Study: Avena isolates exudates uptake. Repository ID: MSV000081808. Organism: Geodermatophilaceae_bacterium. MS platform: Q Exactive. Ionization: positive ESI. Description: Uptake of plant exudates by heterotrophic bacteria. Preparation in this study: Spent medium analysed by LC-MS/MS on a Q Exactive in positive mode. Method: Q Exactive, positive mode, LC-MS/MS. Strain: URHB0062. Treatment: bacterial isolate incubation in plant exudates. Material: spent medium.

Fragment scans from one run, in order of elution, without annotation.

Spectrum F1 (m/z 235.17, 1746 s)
[119.852,20;128.954,456;144.993,81;235.170,999]

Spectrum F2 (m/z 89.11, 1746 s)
[70.066,961;71.069,116;72.045,589;72.082,999]

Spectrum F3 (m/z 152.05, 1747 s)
[58.066,172;59.074,237;89.061,16;152.048,999]

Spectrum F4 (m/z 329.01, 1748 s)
[98.985,999;174.993,366;176.990,129;252.998,114]

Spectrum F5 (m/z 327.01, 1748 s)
[98.985,999;174.993,447;251.001,180]

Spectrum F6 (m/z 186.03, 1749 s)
[88.022,425;130.939,45;139.019,41;163.019,999;181.029,794]

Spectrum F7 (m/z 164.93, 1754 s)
[62.983,156;119.020,211;130.140,43;137.030,44;142.036,610;160.046,160;164.931,999]

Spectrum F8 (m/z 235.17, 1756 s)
[66.022,20;88.023,25;128.954,423;129.828,24;144.994,89;235.170,999]

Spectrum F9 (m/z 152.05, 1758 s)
[58.066,170;59.074,219;146.127,10;152.048,999]

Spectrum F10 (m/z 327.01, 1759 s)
[98.985,999;174.993,355;251.001,108]

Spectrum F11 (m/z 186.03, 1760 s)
[83.086,70;88.022,417;139.018,41;163.019,960;181.029,999]

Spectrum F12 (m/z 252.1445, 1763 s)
[59.050,42;65.046,21;98.985,433;104.108,492;132.102,56;146.123,23;201.073,24;212.825,24;238.022,22;252.145,999]

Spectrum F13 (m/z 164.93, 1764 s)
[59.049,34;62.983,166;93.962,52;94.076,38;119.020,208;124.025,52;135.842,40;142.035,696;160.046,170;164.931,999]

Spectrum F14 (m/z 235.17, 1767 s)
[93.007,23;115.935,25;128.954,428;144.993,93;230.125,24;235.170,999]

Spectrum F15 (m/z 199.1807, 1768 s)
[69.071,224;74.097,999;100.076,358;111.117,248;175.986,151;199.181,727]

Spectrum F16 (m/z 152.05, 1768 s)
[58.066,142;59.074,212;91.912,10;93.071,10;152.048,999]

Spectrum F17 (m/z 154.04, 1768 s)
[58.066,539;59.074,999;84.067,113;131.962,271;133.170,143;149.972,243]

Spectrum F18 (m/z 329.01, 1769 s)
[98.985,999;174.993,304;176.990,135;251.001,41;252.997,100]

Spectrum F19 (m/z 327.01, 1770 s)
[98.985,999;174.993,361;251.001,117]

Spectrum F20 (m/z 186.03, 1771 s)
[83.086,44;88.022,439;163.019,939;181.029,999]

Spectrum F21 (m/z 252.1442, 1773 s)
[59.050,30;98.985,401;104.108,452;132.102,77;178.078,23;233.119,27;252.145,999]

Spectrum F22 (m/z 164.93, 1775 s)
[62.983,206;78.105,43;119.019,266;124.024,53;137.030,55;142.036,705;160.045,83;164.931,999]

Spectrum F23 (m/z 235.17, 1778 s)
[76.912,26;109.927,26;128.954,532;144.993,55;170.196,24;177.091,24;179.107,33;196.788,24;235.170,999]

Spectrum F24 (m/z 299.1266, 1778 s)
[66.099,47;68.881,50;130.939,460;133.854,51;169.213,50;187.002,999;200.239,63;243.065,124;267.087,54]

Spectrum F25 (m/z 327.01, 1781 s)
[98.985,999;174.993,462;251.001,150]

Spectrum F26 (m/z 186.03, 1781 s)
[88.022,430;163.019,999;181.029,899]

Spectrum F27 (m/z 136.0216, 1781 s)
[62.983,40;125.832,28;136.022,999]

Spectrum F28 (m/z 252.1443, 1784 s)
[52.954,18;59.050,19;69.035,23;98.985,352;104.108,391;117.005,16;132.102,78;229.901,21;252.145,999]

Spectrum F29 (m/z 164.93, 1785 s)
[62.983,204;99.018,42;119.019,267;142.035,628;143.037,47;160.046,83;164.931,999]

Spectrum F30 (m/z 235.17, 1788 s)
[112.074,46;120.920,26;128.954,493;144.993,103;235.170,999]

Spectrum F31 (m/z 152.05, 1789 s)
[58.066,141;59.074,261;152.048,999]

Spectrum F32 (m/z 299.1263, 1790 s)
[57.071,74;88.958,73;130.939,454;153.013,110;187.001,999;212.835,76;243.064,81]

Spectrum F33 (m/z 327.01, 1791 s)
[98.985,999;174.993,428;251.002,221]

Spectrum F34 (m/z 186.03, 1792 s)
[88.022,430;163.019,999;181.029,954]

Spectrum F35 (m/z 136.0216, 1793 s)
[66.949,26;77.045,26;89.100,34;109.879,30;136.022,999]

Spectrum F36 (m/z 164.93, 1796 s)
[62.983,184;119.019,231;142.035,851;160.046,177;164.931,999]

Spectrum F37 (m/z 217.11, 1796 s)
[111.045,416;155.071,419;173.081,733;217.107,999]

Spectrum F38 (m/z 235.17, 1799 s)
[78.988,19;93.968,28;107.968,24;114.065,26;128.954,442;144.994,102;179.108,56;212.827,25;235.170,999]

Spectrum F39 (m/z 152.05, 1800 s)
[58.066,163;59.074,194;89.060,9;144.000,9;152.048,999]

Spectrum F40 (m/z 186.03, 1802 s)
[83.086,74;88.022,388;139.019,80;163.019,995;181.029,999]

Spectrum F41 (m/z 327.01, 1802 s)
[98.985,999;174.993,495;251.001,177]

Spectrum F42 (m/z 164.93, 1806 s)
[62.983,222;119.020,170;137.029,40;142.035,720;160.046,75;164.931,999]

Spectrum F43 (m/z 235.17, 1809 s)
[57.071,22;58.003,21;128.954,450;144.993,85;179.109,28;187.222,23;212.819,26;235.170,999]

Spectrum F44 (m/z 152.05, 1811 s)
[58.066,158;59.074,261;138.854,11;152.048,999]

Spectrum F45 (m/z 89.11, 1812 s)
[70.066,832;71.069,130;72.045,769;72.082,999]

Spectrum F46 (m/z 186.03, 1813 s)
[83.087,74;88.022,365;163.019,999;181.029,820]

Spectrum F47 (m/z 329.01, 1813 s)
[98.985,999;174.993,292;176.989,107;252.997,130]

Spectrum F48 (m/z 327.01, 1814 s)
[98.985,999;174.993,461;251.000,186]

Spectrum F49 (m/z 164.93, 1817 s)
[52.981,35;60.084,38;62.983,224;71.887,39;79.900,36;104.922,41;119.020,197;137.030,47;142.035,694;148.177,42;160.047,146;164.931,999]

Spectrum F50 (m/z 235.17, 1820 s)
[56.045,20;120.958,24;128.954,462;141.926,25;144.994,156;179.108,36;212.841,23;235.170,999]

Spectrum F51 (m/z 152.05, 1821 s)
[58.066,158;59.074,247;152.048,999]

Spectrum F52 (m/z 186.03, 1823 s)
[88.022,369;163.019,951;181.029,999]

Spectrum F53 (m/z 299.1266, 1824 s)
[74.029,51;115.053,52;130.939,297;187.001,999;196.150,61;227.991,55;243.064,124]

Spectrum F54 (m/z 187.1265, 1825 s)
[83.086,164;88.022,997;163.019,351;181.029,252;187.127,999]

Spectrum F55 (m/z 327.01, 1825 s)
[98.985,999;174.993,472;251.000,156]

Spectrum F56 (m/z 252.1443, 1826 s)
[59.050,27;98.985,438;104.108,424;124.012,20;174.993,28;252.145,999]

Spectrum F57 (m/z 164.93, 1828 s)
[56.974,35;62.983,192;70.985,37;102.986,45;110.920,39;119.020,267;142.035,823;152.021,43;160.046,101;164.931,999]

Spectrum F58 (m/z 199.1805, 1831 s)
[69.071,192;74.097,999;100.076,335;111.118,243;157.975,43;175.985,156;199.181,811]

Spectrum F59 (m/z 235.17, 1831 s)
[50.896,26;83.088,23;98.946,25;106.978,24;128.954,445;144.993,138;179.107,29;212.835,23;221.876,29;235.170,999]

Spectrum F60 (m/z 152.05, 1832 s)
[58.066,154;59.074,236;93.071,14;152.048,999]
